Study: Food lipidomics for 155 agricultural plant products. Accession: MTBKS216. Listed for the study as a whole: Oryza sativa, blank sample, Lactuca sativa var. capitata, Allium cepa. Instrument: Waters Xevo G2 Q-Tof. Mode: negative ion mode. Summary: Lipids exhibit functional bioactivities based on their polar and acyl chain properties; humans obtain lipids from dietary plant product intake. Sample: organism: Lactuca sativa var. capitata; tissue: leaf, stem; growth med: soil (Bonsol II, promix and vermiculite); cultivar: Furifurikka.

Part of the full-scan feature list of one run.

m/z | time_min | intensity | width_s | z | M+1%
758.4737 | 8.66 | 2.9e2 | 2 | - | -
187.9430 | 8.67 | 2.4e2 | 1 | - | -
793.4239 | 8.67 | 2.0e2 | 3 | - | -
673.5007 | 8.67 | 2.5e2 | 1 | - | -
322.7128 | 8.67 | 2.5e2 | 3 | - | -
139.0079 | 8.67 | 1.6e2 | 2 | - | -
938.5365 | 8.68 | 3.8e2 | 2 | - | -
669.4547 | 8.69 | 6.7e2 | 5 | - | -
699.5020 | 8.69 | 2.3e2 | 2 | - | -
485.2788 | 8.69 | 1.8e2 | 2 | - | -
124.0537 | 8.70 | 2.5e2 | 2 | - | -
696.4725 | 8.70 | 4.9e2 | 2 | - | -
670.4505 | 8.70 | 3.2e2 | 6 | - | -
756.4587 | 8.71 | 2.8e2 | 3 | - | -
699.4887 | 8.71 | 2.5e2 | 2 | - | -
698.4934 | 8.71 | 1.7e2 | 2 | - | -
129.0200 | 8.71 | 3.8e2 | 1 | - | -
758.4503 | 8.71 | 1.7e2 | 2 | - | -
134.0369 | 8.72 | 1.7e2 | 3 | - | -
697.4808 | 8.73 | 6.5e2 | 4 | - | -
696.4638 | 8.73 | 5.8e2 | 1 | - | -
729.4312 | 8.73 | 2.4e2 | 2 | - | -
138.0209 | 8.73 | 1.7e2 | 1 | - | -
952.4895 | 8.73 | 1.8e2 | 2 | - | -
130.0374 | 8.74 | 2.7e2 | 1 | - | -
694.4449 | 8.74 | 4.0e2 | 5 | - | -
182.8383 | 8.74 | 5.3e2 | 1 | - | -
758.4590 | 8.74 | 2.9e2 | 2 | - | -
137.0396 | 8.74 | 1.8e2 | 2 | - | -
729.4220 | 8.75 | 1.7e2 | 2 | - | -
1047.8428 | 8.76 | 3.4e2 | 5 | - | -
124.0533 | 8.76 | 1.7e2 | 1 | - | -
617.6206 | 8.77 | 6.3e2 | 4 | 1 | 65
139.0060 | 8.78 | 2.0e2 | 1 | - | -
617.6291 | 8.78 | 5.9e2 | 3 | - | -
697.4865 | 8.78 | 5.2e2 | 3 | - | -
320.7205 | 8.79 | 3.7e2 | 3 | - | -
673.4875 | 8.79 | 2.9e2 | 2 | - | -
322.7067 | 8.79 | 3.0e2 | 2 | - | -
199.8060 | 8.79 | 1.9e2 | 2 | - | -
162.8361 | 8.80 | 1.7e2 | 2 | - | -
134.0361 | 8.80 | 2.4e2 | 2 | - | -
697.4727 | 8.81 | 4.1e2 | 1 | - | -
144.8756 | 8.81 | 2.2e2 | 2 | - | -
100.9327 | 8.81 | 2.0e2 | 1 | - | -
669.4448 | 8.81 | 6.6e2 | 11 | - | -
112.9848 | 8.82 | 3.5e2 | 1 | - | -
124.0522 | 8.82 | 2.1e2 | 2 | - | -
197.8083 | 8.83 | 3.9e2 | 6 | - | -
195.8098 | 8.83 | 3.2e2 | 5 | - | -
791.4434 | 8.83 | 2.2e2 | 2 | - | -
975.8153 | 8.83 | 1.7e2 | 3 | - | -
123.0580 | 8.83 | 2.1e2 | 2 | - | -
180.8612 | 8.83 | 1.8e2 | 2 | - | -
485.2826 | 8.83 | 1.7e2 | 2 | - | -
106.0398 | 8.85 | 3.5e2 | 3 | - | -
951.5212 | 8.85 | 1.6e2 | 2 | - | -
187.9440 | 8.85 | 1.6e2 | 5 | - | -
756.4415 | 8.85 | 2.6e2 | 3 | - | -
1050.8661 | 8.85 | 2.2e2 | 3 | - | -
1050.8503 | 8.86 | 3.0e2 | 4 | - | -
430.6337 | 8.86 | 2.0e2 | 1 | - | -
937.5313 | 8.86 | 4.1e2 | 7 | 1 | 82
142.8842 | 8.86 | 3.0e2 | 1 | - | -
591.6115 | 8.86 | 2.5e2 | 3 | - | -
734.4631 | 8.86 | 2.3e2 | 5 | - | -
180.8387 | 8.87 | 6.7e2 | 3 | - | -
673.4638 | 8.87 | 5.5e2 | 1 | - | -
698.4811 | 8.87 | 3.2e2 | 2 | - | -
322.7102 | 8.87 | 2.5e2 | 2 | - | -
691.4327 | 8.87 | 2.8e2 | 2 | - | -
199.8066 | 8.88 | 2.4e2 | 2 | - | -
792.4206 | 8.88 | 2.1e2 | 2 | - | -
139.0053 | 8.88 | 2.1e2 | 4 | - | -
791.4176 | 8.88 | 2.0e2 | 5 | - | -
195.8108 | 8.89 | 3.2e2 | 1 | - | -
187.9405 | 8.89 | 1.8e2 | 2 | - | -
756.4443 | 8.90 | 2.8e2 | 1 | - | -
197.8080 | 8.90 | 3.0e2 | 2 | - | -
769.4354 | 8.90 | 2.5e2 | 5 | - | -
696.4755 | 8.90 | 7.0e2 | 3 | - | -
673.4782 | 8.90 | 3.3e2 | 2 | - | -
793.4187 | 8.91 | 4.9e2 | 1 | 1 | 29
324.7127 | 8.91 | 4.5e2 | 1 | - | -
144.8804 | 8.92 | 2.9e2 | 7 | - | -
669.4530 | 8.92 | 6.5e2 | 5 | - | -
157.9300 | 8.92 | 1.8e2 | 1 | - | -
670.4481 | 8.93 | 4.1e2 | 2 | - | -
123.0559 | 8.93 | 4.0e2 | 2 | - | -
757.4510 | 8.93 | 1.7e2 | 2 | - | -
182.8381 | 8.93 | 3.5e2 | 2 | - | -
106.0421 | 8.94 | 3.0e2 | 1 | - | -
100.9346 | 8.94 | 2.8e2 | 1 | - | -
697.4863 | 8.94 | 5.2e2 | 2 | - | -
815.4230 | 8.94 | 2.0e2 | 2 | - | -
320.7145 | 8.94 | 4.0e2 | 2 | - | -
197.8094 | 8.94 | 2.8e2 | 4 | - | -
758.4558 | 8.94 | 2.4e2 | 2 | - | -
142.8795 | 8.94 | 2.2e2 | 3 | - | -
142.8831 | 8.95 | 1.6e2 | 4 | - | -
670.4633 | 8.95 | 2.9e2 | 2 | - | -
791.4149 | 8.96 | 2.0e2 | 3 | - | -
124.0517 | 8.96 | 1.9e2 | 7 | - | -
187.9391 | 8.97 | 1.6e2 | 2 | - | -
148.0497 | 8.97 | 1.6e2 | 4 | - | -
729.4145 | 8.97 | 1.7e2 | 4 | - | -
793.4312 | 8.97 | 4.3e2 | 2 | - | -
112.9986 | 8.97 | 2.0e2 | 4 | - | -
139.0054 | 8.98 | 1.6e2 | 1 | - | -
815.4263 | 8.98 | 2.1e2 | 2 | - | -
324.7168 | 8.99 | 2.8e2 | 1 | - | -
199.8083 | 8.99 | 1.7e2 | 2 | - | -
696.4773 | 8.99 | 7.1e2 | 5 | - | -
669.4555 | 8.99 | 5.2e2 | 2 | - | -
691.4266 | 8.99 | 3.4e2 | 2 | - | -
735.4696 | 8.99 | 3.0e2 | 2 | - | -
322.7161 | 8.99 | 2.9e2 | 1 | - | -
195.8107 | 9.00 | 3.0e2 | 4 | - | -
758.4708 | 9.00 | 2.6e2 | 1 | - | -
673.4789 | 9.00 | 2.8e2 | 5 | - | -
937.5426 | 9.00 | 2.6e2 | 3 | - | -
136.0491 | 9.00 | 1.8e2 | 4 | - | -
320.7142 | 9.01 | 3.0e2 | 1 | - | -
756.4447 | 9.01 | 2.4e2 | 1 | - | -
123.0485 | 9.01 | 1.9e2 | 1 | - | -
158.9762 | 9.01 | 2.4e2 | 2 | - | -
692.4569 | 9.01 | 2.3e2 | 1 | - | -
952.5215 | 9.01 | 2.0e2 | 2 | - | -
146.9688 | 9.02 | 2.2e2 | 2 | - | -
134.0354 | 9.02 | 1.9e2 | 3 | - | -
694.4547 | 9.02 | 6.0e2 | 5 | - | -
144.8836 | 9.02 | 2.6e2 | 6 | - | -
124.0538 | 9.02 | 1.9e2 | 3 | - | -
751.3856 | 9.03 | 2.2e2 | 2 | - | -
146.9655 | 9.03 | 1.5e2 | 2 | - | -
124.0500 | 9.03 | 1.8e2 | 3 | - | -
734.4790 | 9.04 | 1.9e2 | 3 | - | -
938.5294 | 9.04 | 2.4e2 | 2 | - | -
197.8057 | 9.04 | 2.2e2 | 2 | - | -
669.4555 | 9.04 | 6.5e2 | 2 | - | -
142.8817 | 9.04 | 2.5e2 | 4 | - | -
485.2802 | 9.05 | 3.3e2 | 2 | - | -
148.0529 | 9.05 | 2.1e2 | 2 | - | -
182.8381 | 9.05 | 2.0e2 | 3 | - | -
756.4434 | 9.06 | 3.7e2 | 3 | - | -
698.4925 | 9.06 | 3.5e2 | 5 | 1 | 53
735.4579 | 9.06 | 1.6e2 | 3 | - | -
672.4683 | 9.07 | 6.0e2 | 4 | - | -
758.4633 | 9.07 | 3.3e2 | 2 | - | -
697.4836 | 9.07 | 3.1e2 | 2 | - | -
199.8027 | 9.07 | 2.2e2 | 3 | - | -
733.4451 | 9.07 | 1.8e2 | 2 | - | -
769.4279 | 9.07 | 1.7e2 | 2 | - | -
938.5282 | 9.08 | 2.8e2 | 1 | - | -
951.5228 | 9.08 | 1.9e2 | 4 | - | -
729.4265 | 9.09 | 4.6e2 | 1 | - | -
952.5124 | 9.09 | 2.2e2 | 2 | - | -
939.5457 | 9.09 | 2.0e2 | 2 | - | -
697.4670 | 9.09 | 5.4e2 | 1 | - | -
106.0402 | 9.09 | 2.5e2 | 4 | - | -
753.4211 | 9.09 | 1.7e2 | 3 | - | -
670.4579 | 9.09 | 1.9e2 | 6 | - | -
144.8840 | 9.10 | 1.9e2 | 2 | - | -
673.4723 | 9.10 | 3.6e2 | 1 | - | -
158.9758 | 9.10 | 1.7e2 | 4 | - | -
739.4655 | 9.10 | 1.5e2 | 2 | - | -
139.0080 | 9.11 | 1.7e2 | 4 | - | -
697.4801 | 9.11 | 3.1e2 | 2 | - | -
758.4541 | 9.12 | 2.8e2 | 5 | - | -
127.0490 | 9.12 | 2.2e2 | 1 | - | -
756.4521 | 9.12 | 2.0e2 | 1 | - | -
669.4452 | 9.13 | 5.2e2 | 2 | - | -
791.4254 | 9.13 | 4.4e2 | 1 | - | -
144.8809 | 9.13 | 3.9e2 | 3 | - | -
778.4370 | 9.13 | 2.0e2 | 2 | - | -
697.4702 | 9.13 | 6.4e2 | 2 | - | -
322.7146 | 9.13 | 2.3e2 | 4 | - | -
755.4289 | 9.13 | 1.6e2 | 1 | - | -
937.5368 | 9.14 | 2.9e2 | 2 | - | -
769.4185 | 9.14 | 2.4e2 | 3 | - | -
195.8100 | 9.14 | 2.1e2 | 3 | - | -
123.0567 | 9.14 | 2.6e2 | 5 | - | -
136.0508 | 9.15 | 2.5e2 | 1 | - | -
757.4619 | 9.15 | 1.8e2 | 1 | - | -
938.5349 | 9.15 | 2.5e2 | 2 | - | -
148.0519 | 9.16 | 6.0e2 | 2 | - | -
672.4704 | 9.16 | 6.5e2 | 6 | - | -
756.4448 | 9.16 | 2.1e2 | 1 | - | -
699.4900 | 9.16 | 2.0e2 | 3 | - | -
951.5167 | 9.16 | 1.6e2 | 2 | - | -
697.4823 | 9.16 | 4.8e2 | 2 | - | -
127.0489 | 9.16 | 1.9e2 | 1 | - | -
320.7155 | 9.18 | 4.6e2 | 3 | - | -
694.4470 | 9.18 | 5.9e2 | 7 | - | -
142.8820 | 9.19 | 3.6e2 | 2 | - | -
485.2886 | 9.19 | 3.3e2 | 2 | - | -
951.4932 | 9.19 | 2.1e2 | 2 | - | -
158.9747 | 9.20 | 2.6e2 | 3 | - | -
791.4239 | 9.20 | 2.0e2 | 2 | - | -
829.7047 | 9.20 | 6.3e2 | 5 | - | -
830.7137 | 9.21 | 5.3e2 | 2 | - | -
197.8089 | 9.22 | 3.3e2 | 4 | - | -
867.6791 | 9.22 | 1.7e2 | 3 | - | -
199.8079 | 9.22 | 1.6e2 | 2 | - | -
322.7088 | 9.22 | 3.4e2 | 2 | - | -
100.9329 | 9.22 | 1.9e2 | 1 | - | -
865.6996 | 9.22 | 1.9e2 | 2 | - | -
937.5416 | 9.23 | 2.9e2 | 2 | - | -
144.8793 | 9.23 | 4.1e2 | 3 | - | -
793.4401 | 9.23 | 1.6e2 | 2 | - | -
282.9154 | 9.23 | 1.5e2 | 2 | - | -
322.7185 | 9.24 | 3.4e2 | 3 | - | -
815.4223 | 9.24 | 2.3e2 | 2 | - | -
138.0215 | 9.24 | 2.3e2 | 2 | - | -
146.8779 | 9.24 | 2.1e2 | 2 | - | -
791.4248 | 9.24 | 2.0e2 | 2 | - | -
697.4846 | 9.25 | 4.0e2 | 3 | - | -
673.4779 | 9.25 | 3.6e2 | 3 | - | -
757.4378 | 9.25 | 1.7e2 | 2 | - | -
485.2763 | 9.25 | 2.4e2 | 4 | - | -
195.8063 | 9.25 | 2.4e2 | 4 | - | -
976.8126 | 9.26 | 4.1e2 | 7 | - | -
769.4379 | 9.26 | 2.3e2 | 4 | - | -
286.7619 | 9.26 | 2.1e2 | 2 | - | -
699.5074 | 9.26 | 1.7e2 | 2 | - | -
320.7122 | 9.26 | 5.2e2 | 1 | - | -
793.4342 | 9.27 | 3.2e2 | 2 | - | -
106.0416 | 9.27 | 1.8e2 | 7 | - | -
146.9649 | 9.27 | 1.6e2 | 6 | - | -
645.6579 | 9.27 | 2.4e2 | 5 | - | -
109.0393 | 9.27 | 7.0e2 | 7 | - | -
698.4916 | 9.28 | 2.1e2 | 3 | - | -
320.7168 | 9.28 | 1.8e2 | 1 | - | -
485.2754 | 9.28 | 2.1e2 | 2 | - | -
130.0434 | 9.29 | 3.5e2 | 2 | - | -
734.4686 | 9.29 | 1.7e2 | 2 | - | -
144.8832 | 9.30 | 3.3e2 | 5 | - | -
691.4459 | 9.30 | 2.1e2 | 2 | - | -
791.4132 | 9.30 | 3.5e2 | 2 | - | -
197.8099 | 9.30 | 2.7e2 | 2 | - | -
182.8395 | 9.30 | 1.9e2 | 4 | - | -
134.0355 | 9.32 | 2.8e2 | 2 | - | -
815.3985 | 9.33 | 2.4e2 | 1 | - | -
195.8086 | 9.33 | 3.0e2 | 3 | - | -
696.4659 | 9.34 | 6.2e2 | 4 | - | -
974.8015 | 9.34 | 6.0e2 | 3 | - | -
106.0394 | 9.34 | 2.2e2 | 3 | - | -
124.0508 | 9.34 | 1.8e2 | 4 | - | -
142.8778 | 9.35 | 3.6e2 | 2 | - | -
144.8803 | 9.35 | 3.4e2 | 3 | - | -
673.4809 | 9.35 | 2.8e2 | 1 | - | -
199.8050 | 9.36 | 3.0e2 | 2 | - | -
791.4239 | 9.36 | 3.2e2 | 2 | - | -
699.4944 | 9.36 | 2.9e2 | 3 | - | -
187.9417 | 9.37 | 1.6e2 | 3 | - | -
144.8828 | 9.37 | 3.5e2 | 3 | - | -
793.4409 | 9.37 | 2.8e2 | 2 | - | -
195.8057 | 9.38 | 3.1e2 | 1 | - | -
197.8106 | 9.38 | 2.9e2 | 5 | - | -
697.4804 | 9.39 | 5.9e2 | 7 | - | -
109.0434 | 9.39 | 5.0e2 | 2 | - | -
322.7170 | 9.40 | 1.8e2 | 2 | - | -
194.0860 | 9.40 | 1.8e2 | 1 | - | -
937.5368 | 9.40 | 3.7e2 | 3 | - | -
673.4715 | 9.42 | 3.5e2 | 4 | - | -
197.8064 | 9.42 | 3.2e2 | 3 | - | -
146.9650 | 9.42 | 2.8e2 | 3 | - | -
137.0079 | 9.42 | 1.7e2 | 2 | - | -
142.8842 | 9.42 | 2.0e2 | 4 | - | -
322.7122 | 9.42 | 2.8e2 | 2 | - | -
182.8358 | 9.42 | 1.7e2 | 5 | - | -
144.8802 | 9.43 | 4.2e2 | 4 | - | -
110.0376 | 9.43 | 2.4e2 | 2 | - | -
150.0688 | 9.43 | 2.1e2 | 2 | - | -
697.4600 | 9.44 | 2.5e2 | 3 | - | -
699.5028 | 9.44 | 2.4e2 | 1 | - | -
670.4612 | 9.44 | 2.4e2 | 1 | - | -
696.4742 | 9.44 | 5.8e2 | 4 | - | -
139.0038 | 9.44 | 1.9e2 | 4 | - | -
673.4805 | 9.44 | 1.8e2 | 1 | - | -
756.4547 | 9.45 | 4.2e2 | 1 | - | -
670.4423 | 9.45 | 4.1e2 | 1 | - | -
734.4461 | 9.45 | 2.8e2 | 2 | - | -
187.9362 | 9.45 | 2.1e2 | 2 | - | -
938.5322 | 9.45 | 2.0e2 | 1 | - | -
100.9329 | 9.45 | 1.8e2 | 1 | - | -
109.0403 | 9.46 | 6.6e2 | 11 | - | -
138.0247 | 9.46 | 2.2e2 | 2 | - | -
136.0485 | 9.46 | 1.6e2 | 2 | - | -
673.4624 | 9.47 | 3.6e2 | 1 | - | -
123.0559 | 9.47 | 2.4e2 | 3 | - | -
734.4779 | 9.47 | 3.0e2 | 2 | - | -
670.4565 | 9.47 | 2.5e2 | 3 | - | -
938.5442 | 9.48 | 3.1e2 | 2 | - | -
674.4833 | 9.48 | 1.5e2 | 2 | - | -
100.9329 | 9.48 | 4.3e2 | 1 | - | -
106.0416 | 9.49 | 2.9e2 | 2 | - | -
124.0530 | 9.49 | 2.8e2 | 2 | - | -
146.9647 | 9.49 | 1.6e2 | 2 | - | -
142.8836 | 9.49 | 5.2e2 | 1 | - | -
756.4412 | 9.49 | 2.2e2 | 1 | - | -
187.9410 | 9.49 | 2.1e2 | 3 | - | -
975.8299 | 9.50 | 1.6e2 | 2 | - | -
673.4828 | 9.52 | 2.6e2 | 2 | - | -
669.4557 | 9.53 | 5.6e2 | 6 | 1 | 37
952.5240 | 9.53 | 3.7e2 | 3 | - | -
158.9791 | 9.53 | 1.9e2 | 2 | - | -
691.4326 | 9.53 | 2.9e2 | 9 | - | -
699.5005 | 9.53 | 2.7e2 | 2 | - | -
144.8855 | 9.54 | 3.6e2 | 3 | - | -
142.8859 | 9.54 | 2.4e2 | 2 | - | -
124.0514 | 9.54 | 2.0e2 | 2 | - | -
100.9344 | 9.54 | 1.9e2 | 3 | - | -
672.4687 | 9.55 | 6.5e2 | 16 | - | -
158.9757 | 9.55 | 2.4e2 | 2 | - | -
157.9269 | 9.55 | 1.9e2 | 2 | - | -
134.0405 | 9.56 | 2.6e2 | 3 | - | -
231.9283 | 9.56 | 2.2e2 | 1 | - | -
694.4612 | 9.57 | 4.3e2 | 8 | - | -
759.4405 | 9.57 | 2.5e2 | 1 | - | -
793.4364 | 9.57 | 2.0e2 | 2 | - | -
195.8055 | 9.58 | 1.9e2 | 2 | - | -
127.0510 | 9.58 | 1.8e2 | 3 | - | -
197.8074 | 9.58 | 2.3e2 | 1 | - | -
136.0533 | 9.58 | 1.8e2 | 5 | - | -
320.7175 | 9.59 | 3.2e2 | 2 | - | -
146.9667 | 9.59 | 1.7e2 | 1 | - | -
793.4146 | 9.60 | 1.6e2 | 3 | - | -
106.0444 | 9.60 | 2.3e2 | 1 | - | -
758.4645 | 9.60 | 1.7e2 | 2 | - | -
673.4723 | 9.61 | 2.3e2 | 2 | - | -
485.2841 | 9.61 | 1.6e2 | 2 | - | -
697.4795 | 9.61 | 4.5e2 | 6 | - | -
123.0599 | 9.61 | 2.9e2 | 1 | - | -
157.0576 | 9.61 | 2.6e2 | 2 | - | -
670.4451 | 9.61 | 2.2e2 | 1 | - | -
769.4436 | 9.61 | 2.0e2 | 2 | - | -
320.7226 | 9.62 | 1.8e2 | 2 | - | -
734.4513 | 9.62 | 2.5e2 | 3 | - | -
106.0392 | 9.62 | 1.6e2 | 2 | - | -
124.0528 | 9.63 | 2.2e2 | 1 | - | -
430.6278 | 9.63 | 2.7e2 | 1 | - | -
756.4509 | 9.64 | 2.9e2 | 2 | - | -
669.4524 | 9.64 | 6.2e2 | 4 | - | -
673.4756 | 9.64 | 5.0e2 | 2 | - | -
951.5222 | 9.64 | 3.5e2 | 3 | - | -
219.8427 | 9.64 | 1.6e2 | 4 | - | -
320.7190 | 9.65 | 2.7e2 | 2 | - | -
120.0577 | 9.65 | 2.2e2 | 4 | - | -
197.8089 | 9.65 | 2.0e2 | 4 | - | -
157.9297 | 9.65 | 1.5e2 | 1 | - | -
324.7154 | 9.65 | 2.6e2 | 2 | - | -
1004.8788 | 9.65 | 2.4e2 | 1 | - | -
781.4336 | 9.65 | 1.5e2 | 2 | - | -
322.7135 | 9.66 | 2.8e2 | 3 | - | -
1504.9316 | 9.66 | 1.9e2 | 2 | - | -
113.0368 | 9.66 | 1.6e2 | 2 | - | -
697.4805 | 9.66 | 5.2e2 | 2 | - | -
937.5238 | 9.67 | 2.4e2 | 2 | - | -
148.0518 | 9.67 | 1.7e2 | 1 | - | -
144.8794 | 9.67 | 2.9e2 | 3 | - | -
146.9671 | 9.67 | 2.4e2 | 1 | - | -
691.4358 | 9.68 | 2.8e2 | 2 | - | -
148.0528 | 9.70 | 1.8e2 | 2 | - | -
757.4516 | 9.70 | 2.2e2 | 2 | - | -
320.7169 | 9.70 | 2.1e2 | 2 | - | -
136.0512 | 9.70 | 1.6e2 | 2 | - | -
139.0082 | 9.70 | 2.8e2 | 3 | - | -
485.2862 | 9.70 | 2.3e2 | 3 | - | -
144.8823 | 9.70 | 1.9e2 | 4 | - | -
938.5425 | 9.71 | 2.8e2 | 2 | - | -
195.8170 | 9.71 | 2.0e2 | 1 | - | -
123.0578 | 9.72 | 1.8e2 | 4 | - | -
778.4351 | 9.72 | 1.7e2 | 3 | - | -
142.8837 | 9.73 | 3.3e2 | 3 | - | -
100.9328 | 9.73 | 2.4e2 | 2 | - | -
125.0342 | 9.73 | 1.7e2 | 2 | - | -
1004.8469 | 9.73 | 3.7e2 | 1 | - | -
322.7162 | 9.73 | 3.6e2 | 2 | - | -
669.4562 | 9.75 | 6.4e2 | 5 | - | -
937.5353 | 9.75 | 3.8e2 | 2 | 1 | 50
137.0352 | 9.75 | 2.0e2 | 2 | - | -
1004.8288 | 9.76 | 2.2e2 | 3 | - | -
134.0364 | 9.76 | 2.4e2 | 1 | - | -
148.0538 | 9.76 | 1.8e2 | 1 | - | -
697.4794 | 9.77 | 5.4e2 | 7 | - | -
100.9349 | 9.77 | 2.2e2 | 3 | - | -
673.4774 | 9.78 | 3.0e2 | 4 | - | -
485.2829 | 9.79 | 3.0e2 | 2 | - | -
226.8984 | 9.79 | 1.5e2 | 2 | - | -
139.0067 | 9.80 | 2.5e2 | 1 | - | -
696.4590 | 9.80 | 5.3e2 | 6 | - | -
320.7177 | 9.80 | 3.6e2 | 2 | - | -
952.5144 | 9.80 | 2.3e2 | 2 | - | -
756.4426 | 9.81 | 2.2e2 | 3 | - | -
146.9672 | 9.81 | 2.1e2 | 2 | - | -
485.2681 | 9.81 | 1.9e2 | 2 | - | -
106.0404 | 9.81 | 1.6e2 | 2 | - | -
694.4519 | 9.81 | 3.9e2 | 3 | - | -
753.4215 | 9.81 | 2.1e2 | 3 | - | -
